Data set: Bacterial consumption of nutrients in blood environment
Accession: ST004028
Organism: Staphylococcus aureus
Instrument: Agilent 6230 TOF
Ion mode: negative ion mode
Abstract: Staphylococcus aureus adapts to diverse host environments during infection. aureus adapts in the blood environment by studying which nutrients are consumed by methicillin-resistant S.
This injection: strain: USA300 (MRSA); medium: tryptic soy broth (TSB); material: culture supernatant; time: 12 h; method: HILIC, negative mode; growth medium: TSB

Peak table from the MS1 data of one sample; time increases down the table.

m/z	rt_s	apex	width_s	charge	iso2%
186.037	404	1.4e4	13	-	-
254.025	404	7.1e3	12	-	-
118.050	405	1.4e4	10	-	-
549.165	405	7.6e3	15	-	-
154.975	405	7.2e3	86	-	-
273.069	405	6.4e3	28	-	-
617.153	405	5.8e3	15	-	-
730.817	405	5.2e3	32	-	-
205.081	406	2.0e4	32	-	-
808.834	406	9.6e3	33	-	-
182.983	407	6.0e3	35	-	-
413.109	408	6.0e3	18	-	-
604.870	409	1.8e4	32	-	-
672.858	409	1.5e4	33	-	-
563.183	409	6.9e3	18	1	-
740.846	410	1.1e4	33	-	-
359.157	411	5.7e3	19	-	-
594.843	412	5.6e3	30	-	-
328.113	412	5.4e3	24	-	-
468.896	413	1.9e4	30	-	-
824.809	414	6.2e3	27	1	-
157.011	414	5.6e3	45	-	-
892.798	414	5.2e3	26	-	-
536.883	417	2.0e4	34	-	-
111.868	417	5.3e3	9	-	-
441.054	417	5.2e3	43	-	-
243.059	418	3.6e4	13	-	-
400.908	418	2.4e4	30	-	-
301.149	418	2.0e4	18	1	-
311.046	418	2.0e4	14	-	-
373.066	418	1.4e4	32	1	-
756.820	419	8.5e3	24	-	-
364.131	420	9.3e3	29	1	-
304.033	420	5.7e3	20	-	-
379.123	421	2.6e4	18	1	-
305.078	421	2.5e4	34	-	-
688.327	421	1.1e4	12	2	-
251.101	421	5.8e3	11	-	-
652.370	421	5.6e3	15	1	-
265.128	421	5.4e3	16	-	-
673.271	421	5.2e3	17	1	-
381.085	422	3.9e4	10	1	-
345.176	422	1.2e4	15	-	-
617.275	422	6.6e3	18	1	-
267.093	422	6.2e3	14	-	-
279.070	423	3.3e4	15	-	-
313.097	423	1.6e4	11	1	-
756.316	423	5.6e3	13	1	-
413.163	423	5.2e3	13	-	-
417.160	423	5.2e3	8	-	-
211.082	424	2.3e4	14	1	-
332.921	424	2.2e4	28	-	-
666.345	424	1.2e4	16	1	-
620.845	424	1.2e4	22	-	-
552.857	424	1.2e4	24	1	23
226.080	424	9.2e3	5	-	-
337.150	425	2.4e4	8	1	-
405.139	425	1.7e4	7	-	-
349.170	425	1.2e4	9	-	-
718.374	425	7.9e3	7	1	-
772.795	425	6.4e3	18	-	-
165.075	425	6.3e3	15	-	-
312.129	425	5.7e3	6	-	-
420.149	426	3.0e4	8	1	-
650.388	426	1.7e4	7	1	-
511.256	426	1.6e4	7	1	-
484.869	426	1.4e4	14	-	-
704.807	426	8.9e3	16	-	-
442.171	426	6.1e3	6	-	-
266.932	426	5.6e3	24	-	-
352.161	427	3.4e4	8	1	-
306.156	427	1.5e4	6	-	-
416.882	427	1.5e4	11	-	-
349.111	427	1.3e4	8	-	-
568.832	427	1.0e4	6	-	-
636.819	427	9.6e3	9	-	-
442.227	427	8.2e3	8	-	-
720.780	427	6.5e3	9	-	-
426.235	427	5.9e3	7	-	-
348.895	428	1.9e4	13	-	-
500.844	428	1.1e4	7	-	-
584.806	428	9.8e3	11	-	-
281.124	428	8.5e3	12	-	-
652.793	428	8.0e3	6	-	-
736.753	428	7.1e3	9	-	-
250.087	428	5.5e3	9	-	-
432.856	429	1.4e4	73	-	-
668.766	429	9.0e3	11	-	-
752.728	429	8.5e3	11	-	-
280.907	430	3.1e4	21	-	-
516.817	430	1.3e4	12	-	-
836.690	430	6.4e3	13	-	-
936.628	430	5.3e3	15	-	-
321.052	431	2.8e4	68	-	-
364.869	431	2.5e4	94	1	-
684.740	431	1.0e4	20	1	-
618.752	431	5.8e3	19	-	-
198.016	432	1.1e4	12	-	-
405.014	432	8.3e3	20	-	-
1021.622	432	7.0e3	15	-	-
323.051	432	5.4e3	8	-	-
182.043	433	1.5e4	18	-	-
852.663	433	7.2e3	11	-	-
251.098	433	5.4e3	28	-	-
114.054	434	1.6e4	13	-	-
250.028	434	7.7e3	19	-	-
160.061	434	5.3e3	11	-	-
266.003	435	7.2e3	16	-	-
466.890	436	6.7e3	19	-	-
434.941	436	5.6e3	18	-	-
298.967	437	1.3e4	16	-	-
366.954	437	9.8e3	15	-	-
534.876	437	8.5e3	20	-	-
550.850	437	5.5e3	17	-	-
618.837	438	7.5e3	15	-	-
770.784	438	6.3e3	15	-	-
702.797	438	6.1e3	18	-	-
1022.660	438	6.0e3	11	-	-
686.824	438	5.9e3	18	-	-
602.863	438	5.2e3	20	-	-
215.006	439	4.6e4	15	1	11
282.993	439	1.5e4	15	-	-
450.915	439	9.5e3	17	-	-
267.018	439	7.0e3	20	-	-
204.974	439	6.5e3	6	-	-
301.054	439	5.8e3	12	-	-
382.929	440	9.3e3	17	-	-
199.032	441	3.7e4	17	-	-
201.087	444	6.4e3	40	-	-
701.192	447	7.8e3	13	1	48
665.213	448	3.1e4	10	1	9
1031.089	448	8.3e3	12	1	-
1047.064	448	7.7e3	11	1	-
785.154	448	5.8e3	13	1	69
879.142	449	2.2e4	10	1	29
779.207	449	1.6e4	11	1	16
863.168	449	1.5e4	10	1	24
963.102	449	1.2e4	12	1	-
947.128	449	1.2e4	11	1	29
154.977	454	7.2e3	31	-	-
575.232	456	5.5e3	21	-	-
473.001	456	5.2e3	61	-	-
145.060	457	1.7e4	14	-	-
213.047	457	8.6e3	14	-	-
282.906	458	5.9e3	70	-	-
154.978	458	5.3e3	8	-	-
345.176	460	1.3e4	37	1	-
196.071	462	2.2e4	15	-	-
366.868	462	7.4e3	72	-	-
770.700	464	5.7e3	53	-	-
448.830	465	1.9e4	92	-	-
686.739	465	5.7e3	70	-	-
652.369	467	9.7e3	19	1	-
352.160	467	7.2e3	40	-	-
760.256	467	5.2e3	13	-	-
600.779	468	1.2e4	83	-	-
220.933	469	7.7e3	22	-	-
534.790	469	6.5e3	90	-	-
1037.991	469	6.0e3	23	-	-
768.701	471	8.6e3	66	1	-
450.829	471	6.9e3	91	-	-
420.151	471	6.7e3	28	1	-
791.333	473	5.5e3	31	1	-
532.791	474	1.5e4	92	-	-
652.377	477	8.0e3	19	-	-
786.676	477	5.5e3	64	-	-
734.348	478	1.7e4	22	1	25
281.125	478	7.1e3	39	-	-
90.138	478	5.9e3	8	-	-
718.374	479	7.4e3	19	1	-
309.131	479	7.1e3	47	-	-
650.387	480	4.5e4	22	1	-
811.419	480	8.0e3	13	-	-
298.880	480	7.9e3	73	-	-
784.675	480	7.2e3	63	-	-
818.310	480	5.4e3	29	-	-
349.111	481	1.4e4	80	-	-
849.375	482	8.3e3	13	1	26
1021.640	482	7.2e3	14	-	-
380.842	483	2.2e4	72	-	-
192.077	483	1.2e4	60	-	-
214.918	483	8.5e3	71	-	-
700.714	484	9.9e3	87	-	-
420.150	484	5.7e3	47	-	-
296.881	485	3.0e4	73	-	-
130.957	485	2.6e4	98	-	-
632.727	485	7.7e3	60	-	-
466.803	485	6.0e3	85	-	-
212.920	487	4.4e4	94	-	-
548.766	487	1.0e4	61	-	-
306.073	487	8.1e3	92	-	-
616.753	488	1.2e4	70	-	-
526.191	488	1.1e4	29	-	-
1037.987	488	6.2e3	6	-	-
442.230	489	4.1e4	33	1	5
426.235	489	2.5e4	25	1	-
464.804	489	1.5e4	67	-	-
510.206	489	7.8e3	33	-	-
286.853	489	6.7e3	81	-	-
252.144	489	6.1e3	24	-	-
